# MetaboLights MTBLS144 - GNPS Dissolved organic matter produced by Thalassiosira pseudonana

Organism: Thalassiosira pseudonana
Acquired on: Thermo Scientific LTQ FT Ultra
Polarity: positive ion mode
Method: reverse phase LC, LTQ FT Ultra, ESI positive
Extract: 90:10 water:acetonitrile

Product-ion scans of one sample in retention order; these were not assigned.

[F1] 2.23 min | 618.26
189.0706/10 195.2144/2 201.0178/12 218.9680/13 285.0667/10 322.9475/6 335.1053/5 341.0966/4 377.0534/8 382.7470/6 389.0129/75 394.2596/2 394.9327/100 405.9953/2 431.0195/8 437.0038/5 489.9505/3 493.9860/3 535.3035/5 536.0253/3 537.2125/4 538.0067/3 564.5248/3 575.8282/2 576.6858/8 580.7610/5 581.8818/12 582.9126/19

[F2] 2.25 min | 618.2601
189.0503/8 201.2333/12 218.9649/16 284.9162/8 322.9924/8 359.1282/4 389.1096/100 394.2676/3 394.9679/84 402.8034/4 412.4492/4 424.9610/4 430.8717/7 437.0311/5 468.7227/5 523.0317/3 536.2158/4 537.6742/5 538.6825/5 540.3860/4 564.4672/6 576.5996/11 579.0454/4 580.0945/6 581.6057/9 582.1378/6 583.0403/14 587.4254/3

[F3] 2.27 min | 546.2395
171.0782/20 189.0534/100 287.2129/18 305.0882/12 317.0282/42 334.3544/15 334.8933/57 340.9369/25 365.0941/37 382.2812/20 382.9618/52 442.1858/6 451.3209/6 462.9587/9 465.8284/15 474.9098/8 489.5527/7 492.2813/9 498.7089/6 500.9070/11 501.5397/15 503.3979/9 503.9977/11 504.5658/50 505.3773/34 509.2866/6 509.9608/9 511.0144/52

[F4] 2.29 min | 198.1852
79.0997/1 81.0667/3 93.0973/2 95.0856/3 96.0669/1 97.0342/5 100.1148/2 107.1310/4 109.1277/1 110.9973/1 115.0712/1 121.1211/3 123.1563/1 128.1571/2 135.1311/2 137.0124/2 138.0335/17 139.1291/2 151.0169/1 152.0268/2 154.1532/1 155.0234/2 156.0068/7 156.9339/15 160.9434/3 161.9962/3 162.8424/2 198.1839/100

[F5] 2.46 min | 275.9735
139.0108/11 143.0895/2 151.0462/5 216.9535/3 230.0840/3 233.8281/15 234.8347/100 235.8592/5

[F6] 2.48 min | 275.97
138.9886/10 143.0702/3 151.0621/3 212.2040/2 216.0827/3 216.8765/2 232.0385/3 232.9672/3 233.8233/13 234.8711/100 235.8344/3 252.8062/4

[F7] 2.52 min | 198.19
72.0948/3 81.0752/24 91.0833/4 93.9023/3 99.0018/4 114.0899/11 117.1442/3 121.0713/22 124.1384/3 124.9367/5 128.1145/18 133.0434/4 135.0458/8 135.8650/4 136.9881/6 138.0155/79 139.0392/14 142.1531/8 151.1660/6 152.0919/18 154.1696/4 154.9899/21 155.9762/66 156.9319/100 161.0476/19 162.9579/4 170.1735/6 174.0007/3

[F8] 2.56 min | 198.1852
81.1114/17 83.1163/20 85.0683/6 85.9692/4 97.1186/29 107.1374/17 111.0264/10 114.0695/11 121.1307/13 125.1599/5 126.0733/3 138.0730/66 139.0444/19 141.0424/7 142.1740/5 151.0577/7 151.9651/9 153.0380/3 153.8227/9 154.9830/10 155.9774/65 156.9301/100 157.9241/6 161.1357/11 162.0559/6 163.1216/11 164.0915/4 169.0085/6

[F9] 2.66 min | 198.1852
72.1015/7 79.1023/9 91.0040/6 93.1236/15 97.0439/25 107.1237/12 114.1347/9 121.0952/15 123.1050/9 125.0251/9 127.0944/5 132.8559/7 137.1476/7 137.9969/78 139.1068/21 141.1520/8 142.1163/6 151.1166/7 152.0304/10 153.1330/5 153.9686/7 154.9496/18 155.9534/57 156.9319/100 161.0638/16 161.8591/10 163.1436/8 170.0240/14

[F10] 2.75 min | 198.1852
72.0795/6 79.0402/8 81.0820/19 83.1134/40 93.1166/25 95.1208/14 96.1038/7 97.0468/55 109.1297/5 111.1351/6 114.0170/5 125.1078/7 126.0706/5 127.0403/5 134.9845/7 137.1332/8 138.0296/46 138.9948/21 152.0472/14 153.1322/8 155.1505/14 155.9624/66 156.9170/100 157.9220/7 161.0527/11 162.0674/5 163.1606/11 171.1946/9

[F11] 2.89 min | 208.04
97.0952/2 122.0336/3 126.0856/2 127.1439/2 131.0846/3 145.1791/5 147.9808/5 149.1805/13 151.1283/15 160.9819/100 162.1003/9 163.0440/19 165.1013/15 166.9969/71 177.1919/4 178.1758/3 179.1024/9 180.0943/4 181.1864/15

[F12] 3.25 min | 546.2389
171.0100/18 189.0064/100 286.8883/7 317.1315/9 333.8051/4 334.7777/21 349.0238/5 364.9830/83 380.4319/4 381.0284/4 382.1460/32 382.8614/23 400.0276/6 412.3086/4 416.7751/5 448.0546/3 462.7493/4 465.2437/4 477.7712/26 478.7732/4 492.1288/15 498.9067/9 500.8245/20 502.6910/4 503.6629/5 504.7978/9 510.2726/5 510.9627/58
